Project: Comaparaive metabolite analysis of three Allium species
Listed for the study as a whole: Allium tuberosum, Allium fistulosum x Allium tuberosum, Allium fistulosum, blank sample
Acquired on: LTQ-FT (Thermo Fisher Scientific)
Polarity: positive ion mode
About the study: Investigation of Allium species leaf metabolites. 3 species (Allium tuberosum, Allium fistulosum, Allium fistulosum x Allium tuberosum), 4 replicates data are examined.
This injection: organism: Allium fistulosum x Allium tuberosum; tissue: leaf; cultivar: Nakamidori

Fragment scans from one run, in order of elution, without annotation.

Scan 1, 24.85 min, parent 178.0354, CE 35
main peaks [> 15 %]: m/z 146.152 / 156.994 / 160.027
other peaks [≤ 15 %]: m/z 73.030 / 88.010 / 122.087 / 136.964 / 145.114 / 148.037 / 150.147 / 161.873 / 163.158 / 165.885

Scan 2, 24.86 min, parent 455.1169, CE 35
main peaks [> 15 %]: m/z 219.105 / 220.137 / 324.926 / 326.049 / 348.153 / 349.209
other peaks [≤ 15 %]: m/z 179.135 / 180.140 / 202.022 / 203.057 / 251.082 / 252.142 / 308.077 / 309.147 / 379.083 / 380.041 / 381.174 / 436.811

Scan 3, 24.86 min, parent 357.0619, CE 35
main peaks [> 15 %]: m/z 339.065
other peaks [≤ 15 %]: m/z 325.079 / 340.983 / 342.829

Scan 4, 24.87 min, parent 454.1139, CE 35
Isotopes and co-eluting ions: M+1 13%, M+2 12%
main peaks [> 15 %]: m/z 219.113 / 324.873 / 348.137
other peaks [≤ 15 %]: m/z 179.069 / 202.072 / 251.046 / 308.166 / 379.051 / 380.159 / 436.138

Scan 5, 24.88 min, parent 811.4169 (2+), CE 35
main peaks [> 15 %]: m/z 680.090 / 736.573 / 737.519 / 788.188
other peaks [≤ 15 %]: m/z 308.130 / 538.296 / 665.784 / 666.412 / 681.013 / 722.664 / 723.505 / 727.688 / 788.999 / 793.137 / 794.072 / 801.608 / 987.602 / 994.372 / 1065.464 / 1066.479 / 1164.560 / 1165.553 / 1166.529 / 1221.554 / 1222.653

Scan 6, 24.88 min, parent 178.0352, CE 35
main peaks [> 15 %]: m/z 146.099 / 157.106 / 160.000
other peaks [≤ 15 %]: m/z 88.084 / 97.079 / 121.068 / 122.122 / 132.066 / 135.174 / 137.146 / 144.959 / 150.068

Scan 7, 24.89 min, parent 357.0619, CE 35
main peaks [> 15 %]: m/z 339.048
other peaks [≤ 15 %]: m/z 325.072 / 340.987

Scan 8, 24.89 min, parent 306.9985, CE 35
main peaks [> 15 %]: m/z 222.966 / 247.006 / 261.117 / 262.980 / 265.214 / 266.082 / 278.178 / 279.102 / 279.898 / 288.245 / 289.117 / 291.283 / 292.103
other peaks [≤ 15 %]: m/z 119.141 / 169.048 / 175.090 / 180.989 / 185.078 / 188.096 / 203.133 / 225.215 / 227.215 / 233.225 / 237.006 / 244.132 / 245.148 / 251.229 / 261.875 / 263.920 / 269.722 / 271.233 / 274.078 / 275.301 / 277.068 / 281.100 / 298.091

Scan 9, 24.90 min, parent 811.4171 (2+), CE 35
main peaks [> 15 %]: m/z 680.051 / 736.608 / 1164.535
other peaks [≤ 15 %]: m/z 308.141 / 456.274 / 666.120 / 681.076 / 722.386 / 723.076 / 727.719 / 728.433 / 737.531 / 787.849 / 788.630 / 793.437 / 794.174 / 801.845 / 994.503 / 1065.438 / 1066.568 / 1165.534 / 1166.629 / 1221.571 / 1222.638

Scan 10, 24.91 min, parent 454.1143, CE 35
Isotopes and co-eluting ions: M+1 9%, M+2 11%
main peaks [> 15 %]: m/z 219.115 / 324.994 / 348.150
other peaks [≤ 15 %]: m/z 162.121 / 179.053 / 202.074 / 251.074 / 308.106 / 379.024 / 380.145

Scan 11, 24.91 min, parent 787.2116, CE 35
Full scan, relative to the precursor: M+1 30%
main peaks [> 15 %]: m/z 225.243 / 243.095 / 250.192 / 267.935 / 287.216 / 334.192 / 338.817 / 372.290 / 411.222 / 449.204 / 503.135 / 521.153 / 534.507 / 537.157 / 545.185 / 586.968 / 606.064 / 607.445 / 612.843 / 624.588 / 625.322 / 636.740 / 645.472 / 670.830 / 685.212 / 695.258 / 698.501 / 727.084 / 736.220 / 741.234 / 743.079 / 750.375 / 754.631 / 755.389 / 764.653 / 769.091

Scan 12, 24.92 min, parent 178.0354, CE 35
main peaks [> 15 %]: m/z 146.111 / 156.974 / 160.111
other peaks [≤ 15 %]: m/z 88.105 / 131.995 / 136.119 / 148.894 / 150.093 / 162.149 / 163.154

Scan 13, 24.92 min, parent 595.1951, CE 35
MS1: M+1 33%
main peaks [> 15 %]: m/z 328.360 / 346.284 / 347.315 / 383.321 / 397.290 / 434.281 / 513.591 / 548.947 / 551.486 / 554.000 / 576.223 / 577.250 / 579.545
other peaks [≤ 15 %]: m/z 195.203 / 292.210 / 311.141 / 351.234 / 365.285 / 368.195 / 399.983 / 422.448 / 461.311 / 503.058 / 504.982 / 507.944 / 508.938 / 514.417 / 535.221 / 540.415 / 546.273 / 550.181 / 552.357 / 553.323 / 563.346 / 565.611 / 580.678

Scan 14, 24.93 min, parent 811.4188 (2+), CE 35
main peaks [> 15 %]: m/z 679.809 / 680.520 / 736.596 / 737.374
other peaks [≤ 15 %]: m/z 308.308 / 456.254 / 665.992 / 666.891 / 681.375 / 722.639 / 723.668 / 728.175 / 738.012 / 787.845 / 788.601 / 793.154 / 793.991 / 801.786 / 994.468 / 1042.816 / 1065.552 / 1066.480 / 1164.565 / 1165.554 / 1166.534 / 1221.514 / 1222.547

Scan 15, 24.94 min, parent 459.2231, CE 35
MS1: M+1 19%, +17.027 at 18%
main peaks [> 15 %]: m/z 193.174 / 211.016 / 296.982 / 337.028 / 355.988 / 357.347 / 372.905 / 383.175 / 399.224 / 412.815 / 413.967 / 415.265 / 423.043 / 426.972 / 430.228 / 432.189 / 440.342 / 441.077 / 442.006 / 442.951 / 451.867
other peaks [≤ 15 %]: m/z 249.015 / 270.805 / 290.194 / 326.181 / 328.312 / 347.104 / 369.308 / 381.120 / 387.206 / 400.319 / 400.980 / 416.852 / 417.835 / 431.172 / 444.257

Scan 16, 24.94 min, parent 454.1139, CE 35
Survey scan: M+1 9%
main peaks [> 15 %]: m/z 219.091 / 324.985 / 348.088
other peaks [≤ 15 %]: m/z 162.125 / 179.089 / 202.000 / 251.125 / 273.217 / 308.121 / 379.040 / 380.124 / 436.088 / 439.888

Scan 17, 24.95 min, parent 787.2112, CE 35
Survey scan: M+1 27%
main peaks [> 15 %]: m/z 287.112 / 329.114 / 339.052 / 347.353 / 399.182 / 431.300 / 444.834 / 493.062 / 539.411 / 559.166 / 562.357 / 594.228 / 606.396 / 607.420 / 611.452 / 624.597 / 649.782 / 650.567 / 691.450 / 713.247 / 741.226 / 754.195 / 755.237 / 756.402 / 764.106 / 767.654 / 769.194
other peaks [≤ 15 %]: m/z 226.042 / 364.286 / 427.174 / 513.100 / 514.959 / 697.108 / 700.956 / 736.329 / 778.189

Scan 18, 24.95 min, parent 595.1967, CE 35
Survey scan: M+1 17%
main peaks [> 15 %]: m/z 310.255 / 328.284 / 343.877 / 346.289 / 347.319 / 383.300 / 397.359 / 434.230 / 513.481 / 552.679 / 554.061 / 576.220 / 577.155
other peaks [≤ 15 %]: m/z 195.157 / 365.300 / 422.024 / 432.347 / 486.194 / 489.213 / 502.080 / 503.034 / 504.535 / 505.217 / 507.995 / 522.379 / 538.549 / 548.816 / 550.737 / 551.851 / 559.298 / 560.904 / 562.128 / 563.300 / 578.937 / 583.049 / 585.271

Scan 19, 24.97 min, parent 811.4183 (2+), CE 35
main peaks [> 15 %]: m/z 680.068 / 736.623 / 788.135 / 1164.531
other peaks [≤ 15 %]: m/z 308.248 / 665.736 / 666.508 / 680.916 / 722.620 / 723.725 / 728.054 / 737.542 / 789.004 / 793.237 / 794.132 / 801.723 / 994.480 / 1065.552 / 1066.513 / 1165.564 / 1166.649 / 1221.628 / 1222.664

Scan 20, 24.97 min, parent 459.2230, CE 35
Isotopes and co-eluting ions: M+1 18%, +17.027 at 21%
main peaks [> 15 %]: m/z 393.158 / 399.022 / 400.374 / 412.822 / 431.287 / 440.465 / 441.295 / 442.431 / 443.147 / 444.100
other peaks [≤ 15 %]: m/z 175.181 / 184.205 / 219.163 / 226.287 / 231.230 / 291.143 / 293.249 / 308.951 / 337.360 / 344.938 / 349.095 / 350.390 / 351.188 / 363.153 / 395.870 / 396.849 / 401.274 / 403.060 / 408.732 / 415.069 / 418.058 / 423.190 / 429.019 / 445.143 / 448.218 / 449.979

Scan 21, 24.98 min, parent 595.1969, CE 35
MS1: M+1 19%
main peaks [> 15 %]: m/z 310.117 / 328.306 / 346.361 / 383.153 / 434.165 / 513.608 / 551.332 / 553.895 / 576.297 / 577.217
other peaks [≤ 15 %]: m/z 195.076 / 222.201 / 292.159 / 293.356 / 343.953 / 347.331 / 354.426 / 355.198 / 368.179 / 396.826 / 415.273 / 422.134 / 457.689 / 503.133 / 507.857 / 529.149 / 530.088 / 534.794 / 548.712 / 550.079 / 563.321 / 564.357 / 565.346 / 567.990 / 578.118 / 578.883

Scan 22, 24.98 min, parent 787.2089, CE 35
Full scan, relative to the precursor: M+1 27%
main peaks [> 15 %]: m/z 281.221 / 287.041 / 376.922 / 383.092 / 405.729 / 430.393 / 441.205 / 451.192 / 454.256 / 492.985 / 502.806 / 513.822 / 514.928 / 579.971 / 581.258 / 597.934 / 621.410 / 623.031 / 624.343 / 624.962 / 648.158 / 654.228 / 680.037 / 683.571 / 685.716 / 696.877 / 707.923 / 725.399 / 742.200 / 755.183 / 756.409 / 759.118 / 768.485 / 769.356 / 771.230
other peaks [≤ 15 %]: m/z 699.279

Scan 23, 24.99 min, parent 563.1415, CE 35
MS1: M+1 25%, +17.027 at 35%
main peaks [> 15 %]: m/z 247.159 / 329.078 / 400.801 / 416.201 / 420.926 / 433.323 / 434.367 / 471.466 / 475.466 / 481.081 / 484.191 / 502.013 / 518.250 / 533.700 / 534.522 / 536.635 / 542.509 / 544.329 / 545.128 / 546.030 / 549.389 / 551.704
other peaks [≤ 15 %]: m/z 251.100 / 282.915 / 395.065 / 439.029 / 466.039 / 476.240 / 477.159 / 502.920 / 509.456 / 511.223 / 519.592 / 527.164 / 531.796 / 548.009

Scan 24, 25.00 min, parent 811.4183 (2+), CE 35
main peaks [> 15 %]: m/z 666.053 / 679.844 / 680.516 / 722.637 / 736.309 / 737.070 / 788.098 / 1164.576 / 1165.597
other peaks [≤ 15 %]: m/z 308.166 / 421.257 / 439.221 / 456.260 / 538.229 / 555.288 / 666.995 / 681.383 / 723.513 / 727.689 / 728.495 / 789.004 / 792.861 / 793.475 / 794.377 / 801.705 / 987.590 / 994.408 / 995.538 / 1065.411 / 1066.459 / 1067.479 / 1166.562 / 1221.591 / 1222.591

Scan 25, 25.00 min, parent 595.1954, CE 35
main peaks [> 15 %]: m/z 310.209 / 328.290 / 346.267 / 383.248 / 431.984 / 434.135 / 513.493 / 514.201 / 548.579 / 554.039 / 559.309 / 576.265 / 577.154
other peaks [≤ 15 %]: m/z 195.110 / 292.326 / 329.400 / 344.093 / 347.288 / 351.277 / 393.152 / 397.003 / 422.100 / 432.826 / 502.931 / 504.502 / 505.148 / 507.975 / 521.842 / 550.768 / 551.483 / 553.336 / 558.298 / 563.308 / 570.896 / 574.441 / 578.725

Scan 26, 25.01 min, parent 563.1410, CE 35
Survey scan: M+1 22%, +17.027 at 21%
main peaks [> 15 %]: m/z 247.207 / 329.099 / 339.725 / 416.213 / 421.024 / 439.150 / 471.531 / 475.161 / 501.942 / 516.810 / 521.281 / 531.609 / 532.807 / 533.540 / 534.244 / 534.862 / 542.653 / 543.886 / 545.076 / 547.215 / 549.153 / 553.947
other peaks [≤ 15 %]: m/z 235.088 / 340.824 / 353.198 / 379.131 / 400.443 / 401.248 / 462.465 / 463.134 / 476.075 / 477.025 / 491.964 / 494.215 / 519.117 / 536.693

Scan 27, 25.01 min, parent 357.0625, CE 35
main peaks [> 15 %]: m/z 339.041
other peaks [≤ 15 %]: m/z 325.145 / 340.970

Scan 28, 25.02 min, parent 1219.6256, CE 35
main peaks [> 15 %]: m/z 412.198 / 492.220 / 547.163 / 639.094 / 700.951 / 713.450 / 722.546 / 748.108 / 801.995 / 810.180 / 874.249 / 881.596 / 895.280 / 911.723 / 943.019 / 995.502 / 1007.428 / 1030.888 / 1039.449 / 1077.020 / 1081.378 / 1088.784 / 1090.526 / 1117.319 / 1131.101 / 1166.178 / 1184.466 / 1197.125 / 1200.911 / 1202.569 / 1204.540
other peaks [≤ 15 %]: m/z 738.315 / 786.375 / 974.191 / 1066.193 / 1119.167

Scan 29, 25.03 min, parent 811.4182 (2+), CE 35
main peaks [> 15 %]: m/z 666.110 / 679.828 / 680.521 / 722.613 / 736.286 / 737.054 / 788.154 / 1164.552
other peaks [≤ 15 %]: m/z 308.256 / 439.267 / 456.281 / 538.328 / 667.051 / 671.276 / 681.554 / 723.535 / 727.647 / 737.941 / 789.098 / 792.816 / 793.577 / 794.427 / 801.625 / 987.860 / 994.413 / 995.486 / 1042.470 / 1065.518 / 1066.467 / 1067.532 / 1165.569 / 1166.577 / 1221.492 / 1222.565 / 1223.630 / 1358.750

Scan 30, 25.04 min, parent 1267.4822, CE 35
main peaks [> 15 %]: m/z 757.260 / 911.156 / 919.296 / 943.228 / 1073.320 / 1081.204 / 1105.302 / 1112.274 / 1144.411 / 1234.749 / 1235.376
other peaks [≤ 15 %]: m/z 634.328 / 666.195 / 721.207 / 739.290 / 758.085 / 788.163 / 789.405 / 796.343 / 820.030 / 837.324 / 883.049 / 901.251 / 914.728 / 950.194 / 951.232 / 958.294 / 982.621 / 1037.428 / 1045.298 / 1063.259 / 1072.675 / 1113.224 / 1145.346 / 1177.534 / 1249.412

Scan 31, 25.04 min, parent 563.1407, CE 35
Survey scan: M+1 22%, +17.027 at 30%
main peaks [> 15 %]: m/z 329.137 / 395.111 / 439.109 / 502.130 / 503.019 / 508.783 / 516.739 / 531.681 / 533.352 / 534.288 / 542.099 / 542.798 / 544.985 / 549.135 / 549.936
other peaks [≤ 15 %]: m/z 247.172 / 249.185 / 311.280 / 339.019 / 353.117 / 416.322 / 420.919 / 441.744 / 454.113 / 470.500 / 471.529 / 476.889 / 482.404 / 490.855 / 519.260 / 526.988 / 535.115 / 540.664 / 544.343 / 552.562 / 553.960

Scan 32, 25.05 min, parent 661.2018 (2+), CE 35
main peaks [> 15 %]: m/z 422.007 / 503.006 / 575.034 / 579.994 / 584.028
other peaks [≤ 15 %]: m/z 334.239 / 350.218 / 397.083 / 406.154 / 413.163 / 485.251 / 487.336 / 494.087 / 498.517 / 499.152 / 503.859 / 551.998 / 559.295 / 561.112 / 566.067 / 568.053 / 570.173 / 584.743 / 642.312 / 644.520 / 645.130 / 735.112 / 843.190 / 996.993 / 1005.423 / 1159.190

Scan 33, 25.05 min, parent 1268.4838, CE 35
main peaks [> 15 %]: m/z 911.166 / 943.186 / 1073.261 / 1081.249 / 1105.220 / 1112.292 / 1144.205 / 1235.304 / 1236.359
other peaks [≤ 15 %]: m/z 721.275 / 739.235 / 757.246 / 758.244 / 788.339 / 789.194 / 820.220 / 883.269 / 884.365 / 901.261 / 912.297 / 919.267 / 922.331 / 944.141 / 950.384 / 951.332 / 958.284 / 982.260 / 1045.246 / 1055.313 / 1074.310 / 1082.324 / 1104.512 / 1106.441 / 1113.327 / 1145.313 / 1217.274

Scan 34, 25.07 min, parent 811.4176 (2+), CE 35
main peaks [> 15 %]: m/z 680.096 / 736.584 / 737.487 / 788.060
other peaks [≤ 15 %]: m/z 308.246 / 538.145 / 665.810 / 666.473 / 681.112 / 722.598 / 723.486 / 727.718 / 728.568 / 789.131 / 793.164 / 794.067 / 801.470 / 802.099 / 987.529 / 994.400 / 995.489 / 1042.830 / 1065.515 / 1066.461 / 1164.542 / 1165.519 / 1166.564 / 1221.581 / 1222.641

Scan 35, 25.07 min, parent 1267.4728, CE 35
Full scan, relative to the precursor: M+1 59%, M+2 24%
main peaks [> 15 %]: m/z 757.181 / 911.420 / 943.343 / 1073.216 / 1081.231 / 1105.318 / 1112.279 / 1144.237 / 1234.724 / 1235.438
other peaks [≤ 15 %]: m/z 587.245 / 592.138 / 634.289 / 721.207 / 739.411 / 796.008 / 883.085 / 893.351 / 901.017 / 902.105 / 910.543 / 919.257 / 950.153 / 951.387 / 952.242 / 958.153 / 982.263 / 990.338 / 1009.016 / 1037.320 / 1045.223 / 1063.367 / 1081.925 / 1113.371 / 1145.362 / 1217.311

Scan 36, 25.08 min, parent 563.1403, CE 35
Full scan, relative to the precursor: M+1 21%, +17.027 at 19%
main peaks [> 15 %]: m/z 247.053 / 329.184 / 353.219 / 371.026 / 438.837 / 474.922 / 476.774 / 502.062 / 516.959 / 530.789 / 531.526 / 533.621 / 534.415 / 536.673 / 540.315 / 542.535 / 544.467 / 545.138 / 547.311 / 549.427 / 553.458
other peaks [≤ 15 %]: m/z 297.312 / 311.050 / 374.239 / 421.158 / 428.903 / 441.074 / 461.729 / 462.372 / 473.110 / 482.122 / 488.312 / 519.323 / 532.264 / 546.114 / 554.234

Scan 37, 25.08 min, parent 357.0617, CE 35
main peaks [> 15 %]: m/z 339.049
other peaks [≤ 15 %]: m/z 325.104 / 340.997

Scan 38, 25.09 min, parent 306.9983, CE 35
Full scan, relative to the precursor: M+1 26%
main peaks [> 15 %]: m/z 265.882
other peaks [≤ 15 %]: m/z 261.105 / 263.040 / 280.065 / 283.984 / 288.314 / 289.031 / 298.713

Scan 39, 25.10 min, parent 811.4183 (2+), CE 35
main peaks [> 15 %]: m/z 666.031 / 679.831 / 680.508 / 722.648 / 736.319 / 737.032 / 788.154 / 1164.511 / 1165.568
other peaks [≤ 15 %]: m/z 308.260 / 439.234 / 456.109 / 538.310 / 626.217 / 666.901 / 681.434 / 723.494 / 728.035 / 738.038 / 780.322 / 789.041 / 792.729 / 793.660 / 798.892 / 801.768 / 987.706 / 994.466 / 995.416 / 1042.564 / 1065.476 / 1066.548 / 1166.624 / 1221.539 / 1222.668 / 1223.554 / 1359.371

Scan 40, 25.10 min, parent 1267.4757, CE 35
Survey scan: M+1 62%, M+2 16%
main peaks [> 15 %]: m/z 911.278 / 943.196 / 1073.306 / 1081.274 / 1105.202 / 1112.299 / 1235.322
other peaks [≤ 15 %]: m/z 634.293 / 694.729 / 721.271 / 757.149 / 771.053 / 788.166 / 789.283 / 882.927 / 901.030 / 915.163 / 919.341 / 920.253 / 950.339 / 951.193 / 958.338 / 980.307 / 982.198 / 1045.435 / 1074.370 / 1113.326 / 1129.217 / 1144.235 / 1145.192 / 1177.580 / 1215.058 / 1233.531 / 1234.643 / 1245.011 / 1249.694
